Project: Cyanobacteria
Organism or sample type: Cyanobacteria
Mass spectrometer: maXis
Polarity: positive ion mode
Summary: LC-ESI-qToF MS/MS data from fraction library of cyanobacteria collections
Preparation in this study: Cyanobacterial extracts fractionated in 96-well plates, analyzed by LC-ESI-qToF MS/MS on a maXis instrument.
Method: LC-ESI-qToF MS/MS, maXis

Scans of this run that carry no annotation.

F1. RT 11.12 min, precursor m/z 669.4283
STRONG, over 10%: 158.964 / 226.952 / 227.957 / 241.122 / 295.209 / 301.717 / 347.129 / 362.925 / 370.047 / 430.913 / 478.972 / 498.900 / 667.497 / 667.561

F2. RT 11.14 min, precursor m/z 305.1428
STRONG, over 10%: 134.099 / 151.013 / 216.899 / 226.817 / 235.127 / 235.794 / 240.064 / 246.161 / 251.129 / 261.065 / 290.167 / 303.101 / 303.149 / 303.187

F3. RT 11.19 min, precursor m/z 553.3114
STRONG, over 10%: 441.217 / 497.278 / 498.283 / 551.348
WEAK, up to 10%: 499.282 / 550.632

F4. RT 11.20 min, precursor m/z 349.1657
STRONG, over 10%: 216.918 / 292.210 / 303.185 / 347.148 / 347.186 / 347.213 / 347.243

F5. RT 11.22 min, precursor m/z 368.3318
STRONG, over 10%: 184.893 / 185.899 / 227.900 / 244.098 / 274.152 / 282.318 / 283.320 / 285.299 / 308.328 / 309.332 / 312.325 / 320.934 / 325.004 / 326.343

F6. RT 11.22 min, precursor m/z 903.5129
STRONG, over 10%: 226.953 / 362.925 / 537.230 / 555.225 / 565.244 / 566.245 / 581.222 / 587.256 / 607.253 / 625.267 / 631.252 / 634.877 / 661.312 / 886.548

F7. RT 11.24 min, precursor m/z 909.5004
STRONG, over 10%: 226.952 / 511.245 / 537.225 / 538.232 / 555.238 / 556.243 / 581.218 / 582.218 / 587.262 / 588.264 / 613.242 / 631.255 / 632.254 / 702.861

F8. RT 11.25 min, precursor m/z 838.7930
STRONG, over 10%: 158.966 / 170.021 / 219.100 / 226.953 / 291.191 / 362.928 / 430.911 / 566.891 / 634.889 / 702.863 / 703.879 / 835.572
WEAK, up to 10%: 507.142 / 513.238

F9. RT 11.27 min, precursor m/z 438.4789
STRONG, over 10%: 186.211 / 214.252 / 258.883 / 269.013 / 270.310 / 299.076 / 303.151 / 339.353 / 361.317 / 371.158 / 371.258 / 372.187 / 374.236 / 435.294

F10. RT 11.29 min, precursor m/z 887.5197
STRONG, over 10%: 531.241 / 532.243 / 549.249 / 559.235 / 560.237 / 591.261 / 592.262 / 608.262 / 609.271 / 610.276 / 870.570
WEAK, up to 10%: 550.253 / 593.268 / 869.556

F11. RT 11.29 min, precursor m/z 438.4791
STRONG, over 10%: 186.888 / 228.062 / 242.285 / 253.880 / 304.344 / 305.136 / 321.880 / 337.110 / 357.138 / 371.163 / 372.172 / 373.174 / 384.418 / 435.210

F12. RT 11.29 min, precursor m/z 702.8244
STRONG, over 10%: 158.965 / 187.146 / 226.954 / 294.943 / 362.928 / 430.916 / 431.915 / 498.908 / 566.890 / 567.892 / 669.983 / 699.511 / 699.974
WEAK, up to 10%: 669.467

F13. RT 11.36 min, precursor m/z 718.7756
STRONG, over 10%: 211.944 / 226.950 / 242.924 / 294.942 / 331.183 / 362.932 / 430.906 / 447.902 / 495.595 / 505.352 / 554.781 / 649.427 / 716.409 / 716.811

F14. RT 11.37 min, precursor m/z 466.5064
STRONG, over 10%: 159.960 / 184.899 / 226.951 / 293.072 / 311.352 / 321.333 / 332.804 / 350.798 / 391.190 / 403.228 / 425.117 / 463.286 / 463.771 / 464.309

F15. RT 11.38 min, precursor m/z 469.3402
STRONG, over 10%: 116.057 / 200.099 / 200.948 / 239.154 / 265.960 / 283.311 / 313.070 / 336.925 / 383.161 / 433.251 / 466.533 / 467.184 / 467.326 / 467.534

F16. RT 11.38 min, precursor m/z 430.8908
STRONG, over 10%: 158.964 / 163.111 / 165.091 / 175.117 / 226.951 / 303.233 / 401.343 / 429.371
WEAK, up to 10%: 161.104 / 162.144 / 172.087 / 187.110 / 359.294 / 429.320

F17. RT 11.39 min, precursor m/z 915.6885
STRONG, over 10%: 469.364 / 470.365 / 471.362 / 538.233 / 539.234 / 555.233 / 582.215 / 588.259 / 632.257 / 633.257 / 634.260 / 911.474 / 911.554 / 912.554

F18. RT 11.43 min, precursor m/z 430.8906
STRONG, over 10%: 158.966 / 226.951 / 429.314
WEAK, up to 10%: 227.957 / 294.938 / 428.232 / 428.303

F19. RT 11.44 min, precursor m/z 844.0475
STRONG, over 10%: 226.951 / 228.957 / 292.203 / 336.925 / 362.932 / 430.915 / 585.444 / 841.684
WEAK, up to 10%: 324.281 / 372.188 / 432.923 / 575.834 / 603.397 / 708.465

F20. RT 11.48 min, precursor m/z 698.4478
STRONG, over 10%: 72.918 / 226.951 / 243.178 / 294.942 / 362.923 / 430.913 / 566.885 / 567.878 / 634.885 / 669.454 / 695.430 / 696.006 / 696.498 / 696.642

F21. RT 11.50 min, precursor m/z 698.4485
STRONG, over 10%: 158.968 / 221.116 / 226.951 / 277.172 / 294.943 / 300.295 / 335.190 / 362.932 / 423.118 / 430.913 / 498.903 / 566.892 / 628.391 / 696.005

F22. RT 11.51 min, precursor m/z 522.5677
STRONG, over 10%: 237.156 / 252.880 / 254.286 / 270.278 / 270.313 / 320.874 / 322.016 / 324.897 / 368.411 / 388.860 / 480.513 / 481.004 / 483.373 / 520.586

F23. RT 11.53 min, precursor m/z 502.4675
STRONG, over 10%: 129.990 / 158.961 / 185.888 / 197.971 / 209.982 / 226.956 / 226.990 / 228.962 / 320.869 / 362.927 / 419.242 / 500.360 / 500.519 / 500.802

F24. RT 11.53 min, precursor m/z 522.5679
STRONG, over 10%: 184.891 / 197.082 / 226.952 / 252.881 / 254.239 / 256.274 / 260.985 / 270.317 / 303.900 / 320.860 / 399.946 / 480.515 / 490.315 / 520.568

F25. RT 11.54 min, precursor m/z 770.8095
STRONG, over 10%: 158.965 / 191.054 / 195.006 / 226.951 / 237.110 / 362.929 / 430.918 / 431.910 / 498.905 / 566.895 / 634.871 / 701.420 / 702.866 / 727.501

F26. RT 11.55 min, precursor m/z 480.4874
STRONG, over 10%: 146.929 / 227.170 / 228.231 / 256.261 / 257.275 / 258.262 / 273.138 / 284.296 / 285.297 / 298.310 / 386.269 / 405.216 / 441.305 / 444.286

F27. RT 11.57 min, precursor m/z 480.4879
STRONG, over 10%: 102.093 / 129.994 / 226.948 / 228.232 / 245.268 / 256.265 / 357.114 / 379.230 / 393.212 / 416.069 / 421.224 / 441.238 / 441.289 / 477.948

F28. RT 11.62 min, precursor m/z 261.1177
STRONG, over 10%: 94.022 / 135.054 / 157.910 / 163.162 / 178.984 / 222.980 / 225.122 / 243.898 / 244.100 / 248.234 / 259.030 / 259.145 / 259.170 / 259.280

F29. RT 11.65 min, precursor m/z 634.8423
STRONG, over 10%: 158.964 / 226.951 / 294.935 / 362.928 / 363.940 / 364.928 / 430.913 / 431.918 / 482.528 / 498.899
WEAK, up to 10%: 135.052 / 152.935 / 247.210 / 272.193

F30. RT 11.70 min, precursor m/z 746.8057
STRONG, over 10%: 175.016 / 195.194 / 227.065 / 321.022 / 330.395 / 379.305 / 494.793 / 523.985 / 541.194 / 707.619 / 709.716 / 710.725 / 745.192 / 746.815

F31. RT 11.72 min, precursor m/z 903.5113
STRONG, over 10%: 227.007 / 431.015 / 499.030 / 521.379 / 537.358 / 538.387 / 555.376 / 565.382 / 581.360 / 625.417 / 631.404 / 635.035 / 771.043 / 885.774

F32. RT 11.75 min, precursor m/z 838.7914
STRONG, over 10%: 159.004 / 227.007 / 291.267 / 292.271 / 363.020 / 431.022 / 499.022 / 567.026 / 585.603 / 586.593 / 635.028 / 660.938 / 703.038 / 771.039

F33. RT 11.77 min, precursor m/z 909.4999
STRONG, over 10%: 227.060 / 363.098 / 537.485 / 538.489 / 555.505 / 556.507 / 571.509 / 581.496 / 582.497 / 587.547 / 613.535 / 614.545 / 631.557 / 632.559

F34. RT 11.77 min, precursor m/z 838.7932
STRONG, over 10%: 159.039 / 227.062 / 291.334 / 295.083 / 363.102 / 431.123 / 567.165 / 585.725 / 703.206
WEAK, up to 10%: 125.164 / 273.777 / 292.337 / 499.142 / 635.184

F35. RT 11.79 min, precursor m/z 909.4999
STRONG, over 10%: 227.060 / 363.102 / 511.482 / 537.482 / 538.485 / 555.503 / 556.506 / 581.497 / 582.496 / 587.544 / 613.534 / 614.543 / 631.557 / 632.556

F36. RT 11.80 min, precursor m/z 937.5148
STRONG, over 10%: 227.060 / 363.100 / 431.121 / 567.161 / 571.525 / 572.538 / 573.549 / 599.532 / 600.537 / 641.564 / 659.585 / 661.596 / 771.217 / 934.011

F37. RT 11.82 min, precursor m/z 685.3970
STRONG, over 10%: 227.007 / 253.165 / 261.173 / 326.951 / 363.010 / 407.931 / 567.034 / 571.251 / 612.142 / 613.492 / 617.680 / 681.686 / 682.638 / 683.590

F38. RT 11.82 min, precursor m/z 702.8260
STRONG, over 10%: 159.005 / 227.007 / 265.949 / 295.011 / 363.015 / 364.021 / 431.018 / 499.022 / 500.031 / 555.627 / 567.024 / 670.636 / 699.166 / 699.663

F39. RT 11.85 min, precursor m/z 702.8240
STRONG, over 10%: 158.965 / 226.950 / 228.952 / 362.924 / 430.913 / 498.901 / 566.892
WEAK, up to 10%: 200.956 / 431.919 / 439.219 / 567.898 / 663.460 / 669.475 / 699.001

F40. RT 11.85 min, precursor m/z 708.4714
STRONG, over 10%: 226.951 / 432.923 / 439.206 / 440.210 / 495.266 / 496.266 / 551.325 / 552.330 / 607.386 / 608.399 / 663.458 / 664.455 / 706.816
WEAK, up to 10%: 91.993

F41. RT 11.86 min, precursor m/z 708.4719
STRONG, over 10%: 226.949 / 439.203 / 495.267 / 496.269 / 551.326 / 552.331 / 607.391 / 608.391 / 663.453 / 664.456 / 665.460
WEAK, up to 10%: 440.209 / 497.270 / 666.456

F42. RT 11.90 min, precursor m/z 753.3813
STRONG, over 10%: 685.436 / 686.441 / 687.447
WEAK, up to 10%: 226.951 / 352.830 / 419.260 / 709.388 / 710.388 / 711.367

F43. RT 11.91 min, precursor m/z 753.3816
STRONG, over 10%: 226.953 / 685.436 / 686.439 / 687.441
WEAK, up to 10%: 362.938 / 430.912 / 709.379 / 710.401 / 711.381 / 750.508 / 751.516

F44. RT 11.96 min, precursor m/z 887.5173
STRONG, over 10%: 226.950 / 531.240 / 549.248 / 559.231 / 591.261 / 592.267 / 608.264 / 609.272 / 610.273 / 885.553
WEAK, up to 10%: 362.925 / 503.247 / 593.266 / 825.543

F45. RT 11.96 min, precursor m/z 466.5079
STRONG, over 10%: 95.087 / 99.081 / 119.011 / 158.963 / 226.953 / 230.905 / 256.261 / 265.963 / 313.321 / 347.188 / 463.300 / 463.463 / 464.284 / 464.775

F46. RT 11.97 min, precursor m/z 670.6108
STRONG, over 10%: 158.966 / 226.955 / 283.261 / 311.291 / 340.182 / 362.934 / 404.912 / 406.436 / 430.906 / 469.922 / 566.888 / 636.403 / 667.415 / 668.422

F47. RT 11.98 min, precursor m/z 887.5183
STRONG, over 10%: 227.004 / 531.362 / 532.368 / 559.365 / 591.400 / 592.406 / 609.413 / 885.762
WEAK, up to 10%: 503.362 / 504.369 / 560.362 / 607.400 / 608.404 / 610.412

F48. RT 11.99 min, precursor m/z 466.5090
STRONG, over 10%: 130.018 / 159.003 / 159.038 / 266.027 / 267.267 / 383.101 / 383.257 / 402.265 / 427.368 / 457.452 / 461.710 / 463.491 / 463.907 / 464.413

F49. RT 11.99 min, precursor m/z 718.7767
STRONG, over 10%: 159.000 / 176.044 / 227.008 / 228.020 / 243.233 / 266.032 / 293.892 / 363.001 / 420.977 / 431.015 / 448.009 / 581.917 / 715.754 / 716.190

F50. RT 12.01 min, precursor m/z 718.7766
STRONG, over 10%: 227.060 / 244.061 / 257.115 / 359.439 / 431.123 / 447.309 / 448.120 / 448.197 / 506.184 / 574.676 / 594.602 / 605.329 / 649.801 / 717.143

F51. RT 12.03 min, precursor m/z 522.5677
STRONG, over 10%: 123.135 / 129.142 / 220.812 / 253.002 / 321.020 / 386.363 / 389.338 / 448.105 / 494.687 / 503.805 / 519.564 / 519.594 / 520.721 / 520.831

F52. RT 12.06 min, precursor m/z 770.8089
STRONG, over 10%: 159.001 / 227.005 / 363.010 / 431.015 / 499.016 / 567.031 / 635.029 / 703.028 / 768.859
WEAK, up to 10%: 108.108 / 187.902 / 283.201 / 500.023 / 530.574

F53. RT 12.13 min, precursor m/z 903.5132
STRONG, over 10%: 227.059 / 363.103 / 431.123 / 503.481 / 538.514 / 563.534 / 565.513 / 607.543 / 622.572 / 623.577 / 625.563 / 626.563 / 703.198 / 771.215

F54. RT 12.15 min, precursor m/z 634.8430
STRONG, over 10%: 159.040 / 227.060 / 295.079 / 363.099 / 431.118 / 499.135 / 631.962
WEAK, up to 10%: 364.101 / 432.124 / 482.754 / 567.151 / 569.592 / 631.720 / 632.958

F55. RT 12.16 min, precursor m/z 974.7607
STRONG, over 10%: 227.059 / 295.081 / 299.059 / 363.097 / 431.118 / 567.166 / 703.212 / 704.222 / 771.218 / 839.232 / 972.221
WEAK, up to 10%: 257.081 / 337.078 / 971.190

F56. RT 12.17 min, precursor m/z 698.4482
STRONG, over 10%: 122.159 / 159.041 / 219.025 / 227.060 / 353.056 / 363.109 / 367.229 / 431.118 / 499.132 / 567.157
WEAK, up to 10%: 201.045 / 245.054 / 678.875 / 696.812

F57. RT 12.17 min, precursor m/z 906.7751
STRONG, over 10%: 227.059 / 363.100 / 431.121 / 538.505 / 567.157 / 581.488 / 625.568 / 631.549 / 635.184 / 703.192 / 771.214 / 903.012 / 903.994 / 904.995

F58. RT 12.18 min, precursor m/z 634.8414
STRONG, over 10%: 159.040 / 193.973 / 227.058 / 288.259 / 363.099 / 431.118 / 433.121 / 445.409 / 482.766 / 499.134 / 567.161 / 619.647 / 631.744 / 631.966

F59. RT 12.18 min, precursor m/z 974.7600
STRONG, over 10%: 198.082 / 227.060 / 295.086 / 363.096 / 370.077 / 372.305 / 402.134 / 431.119 / 457.071 / 567.161 / 635.182 / 703.198
WEAK, up to 10%: 321.004 / 907.254

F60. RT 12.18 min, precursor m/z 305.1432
STRONG, over 10%: 159.822 / 163.212 / 198.934 / 235.236 / 241.150 / 248.247 / 263.255 / 303.253 / 303.303 / 303.336

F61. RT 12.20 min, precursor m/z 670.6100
STRONG, over 10%: 158.961 / 226.944 / 362.914 / 430.900 / 566.878 / 629.352 / 630.358 / 634.850 / 667.386 / 668.382 / 668.458
WEAK, up to 10%: 294.928 / 498.879 / 631.360

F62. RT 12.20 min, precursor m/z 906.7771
STRONG, over 10%: 158.960 / 226.944 / 362.916 / 430.897 / 537.207 / 538.234 / 566.875 / 625.245 / 629.254 / 631.228 / 634.855 / 770.828 / 903.538 / 904.531

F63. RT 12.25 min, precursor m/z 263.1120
STRONG, over 10%: 261.062
WEAK, up to 10%: 214.785

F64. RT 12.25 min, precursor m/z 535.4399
STRONG, over 10%: 145.058 / 171.012 / 254.228 / 265.893 / 284.215 / 405.165 / 421.270 / 476.109 / 492.423 / 493.432 / 518.586 / 532.218 / 532.725 / 533.248

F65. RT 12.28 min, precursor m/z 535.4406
STRONG, over 10%: 226.950 / 227.955 / 265.959 / 284.298 / 285.291 / 292.120 / 362.933 / 388.818 / 421.398 / 422.397 / 430.917 / 453.180 / 532.488 / 533.363

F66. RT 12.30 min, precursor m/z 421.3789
STRONG, over 10%: 115.023 / 125.101 / 127.117 / 146.943 / 216.864 / 216.925 / 217.066 / 226.891 / 294.249 / 307.045 / 315.050 / 353.179 / 416.896 / 419.048

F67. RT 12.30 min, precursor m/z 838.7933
STRONG, over 10%: 158.923 / 226.892 / 291.112 / 294.864 / 362.834 / 430.799 / 566.735 / 585.291 / 634.704 / 702.679 / 770.641
WEAK, up to 10%: 292.120 / 441.172 / 703.683

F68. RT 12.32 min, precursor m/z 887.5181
STRONG, over 10%: 226.889 / 243.880 / 362.823 / 430.792 / 531.094 / 548.085 / 591.095 / 592.102 / 608.098 / 609.102 / 610.106 / 869.322 / 871.341 / 885.319

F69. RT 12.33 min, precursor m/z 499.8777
STRONG, over 10%: 158.920 / 226.891 / 227.894 / 228.892 / 294.858 / 362.829
WEAK, up to 10%: 170.149 / 184.839 / 321.082 / 430.813 / 469.492 / 474.207 / 496.437 / 497.419

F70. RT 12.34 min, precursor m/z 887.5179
STRONG, over 10%: 226.955 / 531.245 / 532.238 / 541.214 / 549.255 / 550.247 / 559.227 / 560.241 / 591.261 / 592.268 / 608.265 / 609.268 / 869.549 / 885.607

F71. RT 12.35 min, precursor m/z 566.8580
STRONG, over 10%: 158.966 / 162.130 / 165.098 / 226.952 / 294.940 / 362.928 / 430.916 / 492.552 / 510.568 / 563.467 / 564.461 / 564.622
WEAK, up to 10%: 139.067 / 478.533

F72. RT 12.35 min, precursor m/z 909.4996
STRONG, over 10%: 226.953 / 294.943 / 362.924 / 430.918 / 537.234 / 538.228 / 555.234 / 587.261 / 631.255 / 634.872 / 702.870 / 770.867 / 841.693 / 905.574

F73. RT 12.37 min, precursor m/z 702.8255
STRONG, over 10%: 158.965 / 226.952 / 294.935 / 362.926 / 430.916 / 431.927 / 432.921 / 498.904 / 563.502 / 566.888 / 568.922 / 634.518 / 634.885 / 698.989

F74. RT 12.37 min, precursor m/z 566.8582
STRONG, over 10%: 158.966 / 226.952 / 294.941 / 362.928 / 430.917
WEAK, up to 10%: 129.070 / 221.113 / 254.283 / 265.973 / 284.305 / 310.345 / 338.917 / 363.932 / 565.218

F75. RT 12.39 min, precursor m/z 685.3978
STRONG, over 10%: 143.033 / 149.092 / 158.965 / 200.956 / 226.951 / 243.173 / 319.215 / 405.338 / 420.825 / 428.247 / 461.201 / 499.432 / 651.662 / 683.439

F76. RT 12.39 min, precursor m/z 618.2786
STRONG, over 10%: 285.868 / 315.060 / 316.062 / 317.056 / 333.067 / 335.064 / 336.072 / 521.227 / 522.226 / 523.222 / 577.291 / 578.291 / 579.297 / 615.537

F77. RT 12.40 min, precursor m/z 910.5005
STRONG, over 10%: 226.952 / 362.929 / 430.916 / 537.227 / 555.238 / 566.903 / 613.234 / 631.255 / 632.257 / 634.876 / 702.860 / 770.847 / 771.870 / 906.548

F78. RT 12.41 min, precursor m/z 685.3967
STRONG, over 10%: 135.120 / 158.964 / 217.101 / 226.949 / 243.937 / 270.314 / 430.913 / 447.906 / 488.840 / 497.263 / 566.875 / 642.705 / 683.436 / 683.515

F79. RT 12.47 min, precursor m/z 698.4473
STRONG, over 10%: 98.981 / 158.963 / 226.950 / 252.884 / 294.948 / 311.290 / 352.898 / 362.927 / 425.136 / 430.913 / 498.898 / 566.887
WEAK, up to 10%: 271.895 / 633.517
